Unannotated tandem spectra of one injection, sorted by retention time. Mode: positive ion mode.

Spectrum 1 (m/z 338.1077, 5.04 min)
> 321.2577 2
> 338.1080 100

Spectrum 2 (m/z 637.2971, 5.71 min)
> 71.0859 2
> 87.0442 2
> 89.0597 8
> 133.0863 3
> 141.1590 2
> 156.8446 2
> 180.1023 2
> 212.0661 46
> 213.0691 4
> 224.0659 100
> 225.0694 13
> 317.8167 3
> 333.6885 3
> 337.1499 60
> 338.1535 10
> 349.1507 4
> 464.8931 3
> 514.7042 2

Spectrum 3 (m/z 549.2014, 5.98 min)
> 58.0136 2
> 59.0497 3
> 64.9778 4
> 72.0998 2
> 73.1067 3
> 74.9241 2
> 89.0598 7
> 90.9767 11
> 101.0596 3
> 133.0862 4
> 269.1340 3
> 284.0569 3
> 345.2375 100
> 346.2412 19
> 408.2041 3
> 413.2250 9
> 418.0696 3

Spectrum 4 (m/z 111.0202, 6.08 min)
> 55.0548 3
> 68.0498 2
> 69.0450 3
> 69.0702 2
> 70.0654 4
> 72.9374 4
> 77.9990 12
> 83.0605 2
> 87.0041 99
> 88.0043 100
> 89.0020 45
> 90.0009 2
> 90.9477 3
> 96.0093 7
> 97.0096 41
> 98.0073 19
> 98.9614 2
> 106.0150 2

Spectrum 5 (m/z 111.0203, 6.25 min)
> 55.0548 2
> 69.0452 4
> 69.0702 2
> 70.0655 4
> 72.9375 4
> 77.9989 11
> 78.9992 2
> 87.0041 77
> 88.0043 100
> 89.0020 52
> 90.9477 2
> 94.0652 2
> 96.0093 6
> 97.0096 49
> 98.0073 19
> 98.9616 2
> 106.0150 2
> 108.9586 2

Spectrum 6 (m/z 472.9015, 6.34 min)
> 64.9778 100
> 84.9154 5
> 90.9767 16
> 91.8867 5
> 95.0856 5
> 109.1011 4
> 119.0855 4
> 128.9239 4
> 200.9528 84
> 201.8145 5
> 205.0248 5
> 316.3947 5
> 351.6696 5
> 410.1672 5
> 439.1930 6

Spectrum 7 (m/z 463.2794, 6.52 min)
> 57.0706 4
> 71.8857 4
> 76.0016 4
> 90.9768 13
> 95.0857 5
> 123.0806 5
> 137.0966 5
> 158.9644 7
> 165.0912 100
> 174.0478 5
> 205.1231 9
> 223.0642 7
> 293.8147 5
> 369.9982 5
> 377.0773 5
> 463.2799 12

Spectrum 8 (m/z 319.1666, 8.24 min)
> 62.9822 1
> 65.9877 1
> 66.0735 1
> 90.9766 2
> 97.0647 2
> 118.0064 1
> 147.1785 1
> 184.8893 45
> 213.1134 2
> 252.8765 5
> 278.1400 2
> 286.7899 1
> 294.9326 1
> 302.1393 1
> 313.8580 1
> 319.1665 100

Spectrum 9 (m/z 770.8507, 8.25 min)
> 90.9766 50
> 158.9641 59
> 159.9676 2
> 226.9515 100
> 227.9552 3
> 294.9387 2
> 362.9263 12
> 430.9136 3

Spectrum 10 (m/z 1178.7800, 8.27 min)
> 76.0113 6
> 90.9766 39
> 113.9288 8
> 158.9643 45
> 226.9514 100
> 265.0568 8
> 394.1828 8
> 533.4071 8
> 913.0047 8
> 1175.2344 10

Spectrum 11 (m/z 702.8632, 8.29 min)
> 56.8963 2
> 72.9989 2
> 90.9767 56
> 117.9181 2
> 158.9642 63
> 163.9412 2
> 190.0231 3
> 197.1947 2
> 226.9516 100
> 230.2593 2
> 251.9426 2
> 294.9390 3
> 329.7133 2
> 362.9269 9
> 459.4466 3
> 503.7699 3
> 525.3898 3
> 529.5107 3

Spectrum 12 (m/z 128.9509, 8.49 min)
> 72.9372 1
> 77.0013 1
> 77.9989 16
> 84.0445 5
> 84.0809 3
> 86.0064 6
> 86.9558 1
> 87.0041 100
> 88.9526 7
> 96.0093 7
> 106.9632 1
> 111.9684 5
> 112.9668 3
> 113.9638 65

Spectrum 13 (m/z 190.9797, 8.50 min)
> 82.0140 4
> 100.0244 8
> 105.0034 3
> 105.9631 37
> 107.9600 9
> 108.9045 2
> 110.0089 16
> 123.9646 3
> 128.0195 100
> 140.0301 4
> 146.0301 10
> 146.0965 5
> 149.9308 2
> 149.9530 15
> 151.0353 3
> 167.9635 5
> 167.9772 2
> 168.0250 3

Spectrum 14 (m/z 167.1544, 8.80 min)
> 84.9598 100
> 102.9704 16
> 109.0648 2
> 120.0811 2
> 120.9810 4
> 125.9865 5
> 128.0195 2
> 143.9970 5
> 146.0302 3
> 167.1544 11

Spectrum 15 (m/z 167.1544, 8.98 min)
> 56.9652 1
> 70.0654 1
> 84.9598 100
> 89.0598 3
> 102.9703 14
> 109.0649 2
> 116.9662 1
> 120.0810 3
> 120.9809 4
> 121.0844 1
> 123.0805 1
> 125.0713 1
> 125.9864 5
> 126.0552 1
> 128.0197 3
> 143.9971 5
> 146.0301 2
> 167.1544 15

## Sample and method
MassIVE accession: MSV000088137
